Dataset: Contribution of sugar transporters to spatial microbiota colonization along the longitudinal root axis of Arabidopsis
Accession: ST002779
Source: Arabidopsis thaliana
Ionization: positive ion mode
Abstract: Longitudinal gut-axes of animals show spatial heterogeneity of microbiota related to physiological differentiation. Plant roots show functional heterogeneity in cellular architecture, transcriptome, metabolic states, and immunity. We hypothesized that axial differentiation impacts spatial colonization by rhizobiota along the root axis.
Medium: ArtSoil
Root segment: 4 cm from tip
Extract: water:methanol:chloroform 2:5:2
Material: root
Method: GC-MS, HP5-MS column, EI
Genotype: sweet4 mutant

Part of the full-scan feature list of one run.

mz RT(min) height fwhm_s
131.0 7.13 2.3e5 2
100.0 7.13 2.3e5 2
89.0 7.13 2.1e5 2
103.0 7.13 1.9e5 2
205.1 7.13 1.7e5 1
190.1 7.13 1.6e5 2
174.0 7.13 1.2e5 1
132.0 7.13 8.3e4 2
117.0 7.13 8.0e4 2
119.0 7.13 7.1e4 2
163.0 7.13 7.1e4 2
70.0 7.13 5.5e4 2
130.1 7.13 5.0e4 2
115.0 7.13 3.9e4 2
66.1 7.13 3.3e4 2
118.0 7.13 3.1e4 2
116.0 7.13 2.7e4 2
61.0 7.13 2.2e4 2
71.1 7.13 2.0e4 2
144.0 7.13 2.2e4 2
355.1 7.16 3.3e4 1
267.0 7.16 2.6e4 1
155.0 7.16 2.5e4 1
86.1 7.27 8.0e4 2
180.1 7.46 2.3e4 2
70.1 7.51 3.8e4 2
86.1 7.52 7.3e4 2
281.0 7.52 1.3e5 1
369.1 7.52 5.1e4 2
241.0 7.56 1.4e5 1
163.0 7.56 2.0e4 1
132.1 7.68 4.4e5 1
73.1 7.68 2.9e5 2
89.0 7.68 5.5e4 1
102.1 7.68 4.6e4 1
176.1 7.68 2.7e4 1
211.0 7.69 2.2e4 1
71.1 7.73 1.2e5 2
85.1 7.73 8.1e4 2
70.1 7.73 2.7e4 2
99.1 7.73 2.1e4 1
84.1 7.73 1.8e4 2
170.2 7.74 2.2e4 1
98.1 7.74 1.8e4 2
228.1 7.92 2.6e5 1
73.1 7.92 1.9e5 2
184.0 7.92 1.3e5 1
134.0 7.92 8.6e4 2
110.0 7.92 7.0e4 1
281.0 7.96 2.0e4 2
144.1 7.99 3.3e5 1
73.1 7.99 1.1e5 2
218.1 7.99 7.6e4 1
281.0 8.16 7.3e4 1
369.1 8.16 2.4e4 1
189.1 8.18 8.4e4 2
171.1 8.19 9.0e4 2
99.0 8.19 1.9e4 2
73.1 8.28 8.8e4 2
117.1 8.28 4.6e4 1
116.1 8.28 2.2e4 1
131.1 8.28 6.2e4 2
179.0 8.32 4.6e4 1
135.0 8.32 2.5e4 1
105.0 8.32 2.4e4 1
110.0 8.33 1.7e4 1
175.1 8.42 5.4e5 2
190.2 8.42 1.0e5 1
91.0 8.42 2.4e4 2
132.1 8.44 6.1e4 2
116.0 8.44 5.6e4 2
71.1 8.45 2.1e4 2
85.1 8.46 2.8e4 2
201.1 8.46 3.0e4 1
117.0 8.46 2.0e4 4
131.0 8.50 2.8e4 2
84.1 8.52 2.6e4 2
174.1 8.57 2.3e5 2
100.0 8.57 2.5e4 1
86.0 8.57 2.0e4 1
158.1 8.62 1.4e5 1
71.1 8.64 4.8e4 2
85.1 8.64 3.7e4 2
218.1 8.65 2.9e4 1
299.1 8.65 8.4e6 2
205.1 8.65 2.0e5 2
117.0 8.65 7.9e4 2
103.0 8.65 6.5e4 2
87.0 8.65 1.9e4 2
301.1 8.66 2.2e6 2
73.1 8.66 1.8e6 2
133.0 8.66 5.3e5 2
147.1 8.66 5.2e5 2
135.0 8.66 1.9e5 2
189.0 8.66 1.2e5 2
221.1 8.66 9.7e4 2
115.0 8.66 7.5e4 2
119.0 8.66 7.0e4 2
179.0 8.66 5.8e4 2
177.0 8.66 5.7e4 2
121.0 8.66 5.0e4 2
105.0 8.66 3.4e4 2
132.1 8.66 3.0e4 2
166.9 8.66 2.7e4 2
61.0 8.66 1.8e4 2
300.1 8.66 3.8e6 2
314.1 8.66 3.0e6 2
283.1 8.66 9.0e5 2
207.0 8.66 7.4e5 2
193.0 8.66 5.2e5 2
191.0 8.66 4.1e5 2
211.0 8.66 3.7e5 2
225.0 8.66 3.4e5 2
131.0 8.66 1.5e5 2
227.0 8.66 1.1e5 2
269.0 8.66 1.1e5 2
151.0 8.66 1.1e5 2
181.0 8.66 7.4e4 2
137.0 8.66 5.8e4 2
165.0 8.66 5.1e4 2
253.0 8.66 4.7e4 2
267.0 8.66 4.6e4 2
255.0 8.66 3.8e4 2
163.0 8.66 2.7e4 2
197.0 8.66 2.1e4 2
239.0 8.66 1.7e4 2
180.0 8.83 2.9e4 2
158.1 8.87 1.4e5 2
73.1 8.87 6.9e4 2
218.1 8.87 3.2e4 1
117.1 8.87 2.1e4 1
130.0 8.87 2.0e4 2
219.1 8.87 1.7e4 1
102.1 8.89 3.8e4 1
142.1 8.91 4.6e4 2
174.1 9.02 7.6e4 1
248.1 9.02 1.7e4 2
147.1 9.03 3.3e5 2
73.1 9.03 8.0e4 2
247.1 9.04 4.0e4 1
341.0 9.09 7.0e4 2
429.1 9.09 3.4e4 2
71.1 9.14 2.2e4 2
215.1 9.51 3.9e4 1
73.1 9.51 5.3e4 2
115.1 9.51 4.0e5 1
145.1 9.51 4.0e5 1
97.1 9.51 3.7e5 1
127.1 9.51 2.2e5 2
129.1 9.51 1.6e5 2
69.1 9.51 1.2e5 2
111.1 9.51 8.4e4 1
128.1 9.51 7.8e4 1
109.1 9.51 7.4e4 1
72.1 9.51 5.0e4 2
71.1 9.51 4.7e4 2
83.1 9.51 3.6e4 2
87.1 9.51 3.2e4 2
201.2 9.51 2.7e4 1
85.1 9.51 2.6e4 2
114.1 9.51 2.5e4 2
84.1 9.51 2.4e4 1
241.1 9.55 2.2e4 1
204.1 9.60 1.7e6 1
218.1 9.60 1.0e6 2
73.1 9.60 5.3e5 1
147.1 9.60 3.2e5 2
100.1 9.60 1.7e5 1
188.1 9.60 1.6e5 1
278.1 9.60 1.2e5 1
306.1 9.60 8.2e4 1
189.1 9.60 6.4e4 1
116.0 9.60 5.5e4 1
216.1 9.60 5.3e4 2
133.0 9.60 5.3e4 1
117.0 9.60 3.7e4 2
114.1 9.60 3.3e4 1
131.0 9.60 2.7e4 2
132.0 9.60 2.7e4 2
190.1 9.60 2.6e4 1
103.0 9.60 2.1e4 2
130.0 9.60 2.1e4 2
217.1 9.60 1.9e4 2
115.1 9.60 1.9e4 2
156.1 9.64 5.7e4 1
141.1 9.72 2.0e4 2
117.1 9.82 4.8e4 1
73.1 9.82 5.3e4 2
306.1 9.82 2.4e4 1
201.1 9.83 2.5e4 1
73.1 9.90 2.6e5 1
117.1 9.90 1.8e5 1
101.1 9.90 7.6e4 1
129.0 9.90 3.8e4 1
131.0 9.90 2.7e4 2
133.0 9.90 2.3e4 1
130.0 9.90 2.2e4 2
218.1 9.90 3.5e5 1
219.1 9.90 3.3e5 1
291.1 9.90 1.4e5 1
